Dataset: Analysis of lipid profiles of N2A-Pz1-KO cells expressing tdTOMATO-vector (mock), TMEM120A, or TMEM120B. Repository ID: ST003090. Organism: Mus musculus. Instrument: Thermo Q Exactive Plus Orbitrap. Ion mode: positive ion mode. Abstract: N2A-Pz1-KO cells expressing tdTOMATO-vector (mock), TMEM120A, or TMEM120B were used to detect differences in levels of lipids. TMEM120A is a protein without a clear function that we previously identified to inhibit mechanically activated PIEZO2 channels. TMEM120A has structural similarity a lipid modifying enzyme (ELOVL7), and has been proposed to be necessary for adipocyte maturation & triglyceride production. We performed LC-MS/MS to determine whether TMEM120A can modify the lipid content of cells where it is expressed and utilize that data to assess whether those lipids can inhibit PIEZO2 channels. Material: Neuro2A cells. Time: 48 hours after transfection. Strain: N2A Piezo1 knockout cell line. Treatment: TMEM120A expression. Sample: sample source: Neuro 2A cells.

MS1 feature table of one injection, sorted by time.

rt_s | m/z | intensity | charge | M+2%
921 | 736.5718 | 8.3e4 | - | -
921 | 653.6074 | 8.2e4 | - | -
921 | 713.6842 | 8.1e4 | - | -
922 | 710.6288 | 1.0e5 | - | -
922 | 866.7444 | 8.5e4 | - | -
922 | 698.6540 | 2.8e5 | - | -
922 | 566.9119 | 2.5e5 | - | -
922 | 554.5221 | 1.6e5 | - | -
922 | 579.5819 | 1.3e5 | - | -
922 | 800.6969 | 8.4e4 | - | -
922 | 679.6227 | 7.5e4 | - | -
923 | 633.5788 | 5.9e5 | - | -
923 | 619.6018 | 2.5e5 | 1 | -
923 | 579.5344 | 2.3e5 | 1 | -
923 | 754.7274 | 1.8e5 | - | -
923 | 526.5191 | 1.2e5 | - | -
923 | 814.6718 | 9.5e4 | - | -
923 | 724.7164 | 8.4e4 | - | -
923 | 603.6047 | 2.6e5 | 1 | -
923 | 772.7017 | 2.0e5 | 1 | -
923 | 685.6168 | 1.4e5 | - | -
924 | 553.5187 | 3.8e5 | - | -
924 | 702.6079 | 1.1e5 | - | -
924 | 727.6201 | 9.6e4 | - | -
924 | 862.7520 | 8.8e4 | - | -
924 | 566.6227 | 7.5e4 | - | -
924 | 346.3328 | 7.3e4 | - | -
925 | 672.6506 | 3.1e5 | 1 | -
925 | 659.5943 | 2.6e5 | - | -
925 | 944.7387 | 2.3e5 | 1 | -
925 | 646.5765 | 2.2e5 | 1 | -
925 | 914.7565 | 1.4e5 | 1 | -
925 | 340.2923 | 8.3e4 | - | -
925 | 680.6545 | 2.8e5 | - | -
925 | 798.7172 | 1.2e5 | - | -
926 | 642.6388 | 1.3e5 | 1 | -
926 | 768.7069 | 7.6e4 | - | -
927 | 860.7465 | 3.9e5 | 1 | -
927 | 896.7907 | 2.0e5 | - | -
927 | 910.8065 | 1.7e5 | 1 | -
927 | 710.6649 | 1.7e5 | - | -
927 | 681.6579 | 1.4e5 | - | -
928 | 622.5764 | 5.7e5 | 1 | -
928 | 842.7437 | 1.8e5 | 1 | -
928 | 922.8062 | 1.5e5 | - | -
928 | 1032.8195 | 9.5e4 | - | -
928 | 717.6732 | 8.5e4 | - | -
928 | 869.7987 | 1.3e5 | - | -
928 | 585.5635 | 7.8e4 | - | -
928 | 672.5922 | 7.6e4 | - | -
929 | 936.8216 | 1.6e5 | 1 | -
929 | 696.6132 | 3.9e5 | 1 | -
929 | 886.7615 | 1.7e5 | 1 | -
929 | 785.7050 | 1.4e5 | - | -
929 | 716.6698 | 1.3e5 | - | -
929 | 782.7225 | 1.2e5 | 1 | -
929 | 923.8095 | 1.2e5 | - | -
929 | 627.5330 | 8.2e4 | - | -
929 | 711.6683 | 7.8e4 | - | -
930 | 853.7313 | 5.2e5 | 1 | -
930 | 868.7956 | 1.8e5 | - | -
930 | 950.7541 | 1.3e5 | - | -
930 | 903.7600 | 4.9e5 | 1 | -
930 | 878.7434 | 3.4e5 | 1 | -
930 | 518.4929 | 2.0e5 | 1 | -
930 | 868.7597 | 1.5e5 | - | -
930 | 724.6462 | 7.9e4 | - | -
931 | 584.5598 | 1.5e5 | - | -
931 | 758.7226 | 1.1e5 | 1 | -
931 | 768.7432 | 1.0e5 | 1 | -
931 | 857.6834 | 1.0e5 | - | -
931 | 784.7017 | 2.8e5 | - | -
931 | 713.6478 | 1.9e5 | - | -
931 | 894.8113 | 1.5e5 | 1 | -
931 | 726.6971 | 1.5e5 | - | -
932 | 810.7174 | 1.5e5 | - | -
932 | 610.5755 | 7.8e4 | - | -
933 | 522.5241 | 9.8e4 | - | -
933 | 668.6545 | 9.2e4 | - | -
933 | 681.6386 | 9.3e4 | - | -
934 | 703.6202 | 4.4e5 | 1 | 12
934 | 691.6202 | 4.3e5 | 1 | 9
934 | 842.7074 | 4.1e5 | - | -
934 | 663.6280 | 3.9e5 | 1 | -
934 | 712.6442 | 3.7e5 | - | -
934 | 669.6384 | 2.6e5 | - | -
934 | 770.7590 | 2.2e5 | 1 | -
934 | 869.7629 | 9.8e4 | - | -
934 | 976.7705 | 9.0e4 | - | -
934 | 756.7432 | 3.5e5 | 1 | -
934 | 714.6964 | 3.1e5 | 1 | -
934 | 784.7385 | 7.8e4 | - | -
934 | 852.8002 | 7.7e4 | 1 | -
935 | 425.3984 | 1.5e5 | - | -
935 | 951.7576 | 8.9e4 | - | -
935 | 811.7209 | 8.5e4 | - | -
935 | 827.7512 | 8.2e4 | - | -
935 | 735.6274 | 7.6e4 | - | -
935 | 786.5865 | 1.8e5 | 1 | -
935 | 701.6731 | 7.5e4 | - | -
